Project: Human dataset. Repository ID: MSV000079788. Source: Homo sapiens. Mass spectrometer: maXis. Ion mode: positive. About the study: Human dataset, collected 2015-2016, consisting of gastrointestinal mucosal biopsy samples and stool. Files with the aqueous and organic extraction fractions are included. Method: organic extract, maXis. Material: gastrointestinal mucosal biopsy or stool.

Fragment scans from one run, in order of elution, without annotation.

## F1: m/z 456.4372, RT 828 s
135.078:7 204.152:11 321.238:10 321.295:9 347.158:8 385.188:9 398.368:7 409.358:9 454.436:8 456.440:100

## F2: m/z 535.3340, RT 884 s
170.027:10 199.005:12 301.948:11 321.027:11 367.212:10 406.821:12 413.096:12 453.299:10 532.403:16 535.333:100

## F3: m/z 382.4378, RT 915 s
107.086:12 151.110:12 214.995:13 225.079:13 239.148:11 293.105:12 315.191:22 343.123:11 345.273:12 382.436:100

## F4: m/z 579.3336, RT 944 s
121.070:14 158.957:16 183.062:14 244.893:15 327.221:26 374.221:14 445.046:13 576.382:15 577.238:14 579.334:100

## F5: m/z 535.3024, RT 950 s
145.044:10 163.105:8 175.028:9 215.100:10 274.919:8 318.777:9 401.281:9 466.214:9 533.348:10 535.302:100

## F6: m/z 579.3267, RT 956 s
158.960:14 171.082:10 214.115:10 327.223:10 373.221:10 407.195:13 478.112:10 507.345:12 576.416:10 579.332:100

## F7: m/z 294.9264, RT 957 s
90.976:14 115.958:100 117.956:45 119.952:27 131.058:11 133.971:11 133.987:11 158.958:22 214.088:11 293.176:11

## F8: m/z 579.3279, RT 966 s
170.960:13 174.007:13 223.093:11 233.077:13 241.034:12 531.183:19 576.379:12 576.464:10 577.472:13 579.325:100

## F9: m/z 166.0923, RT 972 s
102.896:7 107.057:26 124.083:100 124.113:7 125.064:6 125.090:13 136.061:6 148.080:13 150.058:7 166.095:8

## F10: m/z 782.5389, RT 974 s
146.977:100 184.067:11 577.500:25 578.501:9 599.479:44 600.482:20 601.488:6 723.468:43 724.470:20 782.540:65

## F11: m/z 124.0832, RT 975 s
91.049:8 91.937:10 93.038:8 95.064:8 106.061:17 107.058:22 108.062:9 109.046:8 109.074:17 124.082:100

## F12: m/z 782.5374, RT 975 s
146.976:100 184.066:14 577.495:30 578.499:12 599.477:54 600.480:20 723.464:41 724.467:23 725.471:7 782.537:56

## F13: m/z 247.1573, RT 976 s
107.058:7 124.083:100 125.085:9 148.081:41 165.108:11 189.107:5

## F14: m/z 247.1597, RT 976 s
107.058:12 124.084:100 125.087:8 148.083:32 149.085:5 165.109:8

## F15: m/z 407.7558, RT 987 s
124.999:35 126.984:24 163.015:48 184.072:42 329.174:24 333.152:34 335.165:52 337.183:74 353.177:30 355.192:100

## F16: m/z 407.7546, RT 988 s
125.003:46 163.016:61 184.072:48 307.131:38 327.158:44 333.152:38 335.167:100 337.180:76 355.194:91 356.195:40

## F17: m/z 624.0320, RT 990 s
475.993:4 477.989:5 540.005:13 558.016:5 622.029:100

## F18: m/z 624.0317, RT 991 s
477.989:5 540.006:11 558.014:4 622.028:100

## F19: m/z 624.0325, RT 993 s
475.992:4 477.987:7 540.005:13 558.015:5 622.029:100

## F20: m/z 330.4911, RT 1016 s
172.863:40 190.871:100 200.868:27 202.874:37 208.882:55 218.869:21 226.892:25 236.877:17 254.885:17 282.880:26
